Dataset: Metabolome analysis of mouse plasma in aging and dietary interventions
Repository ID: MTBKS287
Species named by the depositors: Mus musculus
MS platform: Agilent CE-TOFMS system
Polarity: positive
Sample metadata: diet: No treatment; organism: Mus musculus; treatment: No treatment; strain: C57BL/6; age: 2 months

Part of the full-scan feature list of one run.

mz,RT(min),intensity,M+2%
167.023,10.34,1.9e4,-
133.098,10.39,6.9e4,-
149.011,10.40,2.5e4,-
65.514,10.43,2.8e4,-
104.107,10.44,1.1e5,-
65.323,10.44,5.7e4,-
147.116,10.49,3.9e5,1
65.327,10.51,5.9e4,-
149.011,10.60,2.3e4,-
167.019,10.60,2.0e4,-
65.682,10.68,1.8e4,-
65.542,10.70,2.4e4,-
149.011,10.75,2.6e4,-
167.023,10.75,2.1e4,-
65.397,10.82,3.6e4,-
161.131,10.84,2.1e4,-
175.121,10.85,1.7e5,-
65.327,10.87,5.9e4,-
167.019,10.91,2.1e4,-
129.029,10.94,1.3e4,-
65.514,10.95,2.4e4,-
65.490,10.97,2.8e4,-
129.033,10.98,1.3e4,-
65.258,11.01,8.2e4,-
167.023,11.02,1.8e4,-
156.079,11.13,8.0e4,-
149.011,11.15,2.7e4,-
167.023,11.15,2.1e4,-
65.421,11.18,3.5e4,-
65.327,11.21,5.8e4,-
66.160,11.24,1.3e4,-
65.323,11.39,5.8e4,-
65.346,11.39,4.5e4,-
167.023,11.41,1.9e4,-
65.351,11.47,4.5e4,-
149.011,11.51,2.5e4,-
167.019,11.51,2.0e4,-
65.327,11.54,5.8e4,-
167.023,11.67,2.0e4,-
106.087,11.68,3.9e4,-
65.514,11.71,2.5e4,-
149.007,11.72,2.3e4,-
167.019,11.72,2.0e4,-
65.397,11.77,3.6e4,-
65.258,11.81,8.1e4,-
149.011,11.84,2.8e4,-
65.285,11.94,6.4e4,-
167.023,12.04,2.0e4,-
167.019,12.07,2.1e4,-
65.747,12.10,1.3e4,-
65.323,12.12,5.8e4,-
118.123,12.12,2.1e4,-
65.397,12.15,3.6e4,-
129.029,12.31,1.4e4,-
149.011,12.38,2.5e4,-
167.019,12.39,2.1e4,-
65.323,12.41,5.9e4,-
65.696,12.43,1.5e4,-
65.569,12.48,2.2e4,-
65.323,12.53,5.8e4,-
65.373,12.65,4.5e4,-
76.039,12.71,2.2e5,-
65.397,12.73,3.6e4,-
65.491,12.73,2.5e4,-
65.430,12.77,3.5e4,-
65.323,12.82,5.7e4,-
149.007,12.88,2.5e4,-
160.133,12.91,3.3e4,-
129.029,12.95,1.5e4,-
65.397,13.02,3.6e4,-
162.114,13.05,6.1e4,-
149.007,13.07,2.6e4,-
65.514,13.09,2.5e4,-
65.421,13.15,3.5e4,-
65.607,13.18,1.9e4,-
65.327,13.29,5.9e4,-
65.429,13.38,3.5e4,-
65.373,13.45,4.4e4,-
149.011,13.51,2.6e4,-
167.019,13.51,2.1e4,-
65.397,13.55,3.7e4,-
129.029,13.58,1.3e4,-
132.077,13.60,1.5e5,-
149.011,13.61,2.6e4,-
65.373,13.65,4.5e4,-
167.023,13.79,1.9e4,-
65.715,13.80,1.4e4,-
184.170,13.81,1.4e4,-
167.019,13.84,2.1e4,-
90.055,13.85,2.6e5,-
204.124,13.90,4.7e4,-
65.476,13.90,3.3e4,-
65.397,13.95,3.6e4,-
65.429,14.01,3.5e4,-
129.033,14.01,1.3e4,-
158.154,14.07,1.7e4,-
65.373,14.10,4.5e4,-
65.649,14.14,1.7e4,-
65.323,14.18,5.8e4,-
65.569,14.19,2.1e4,-
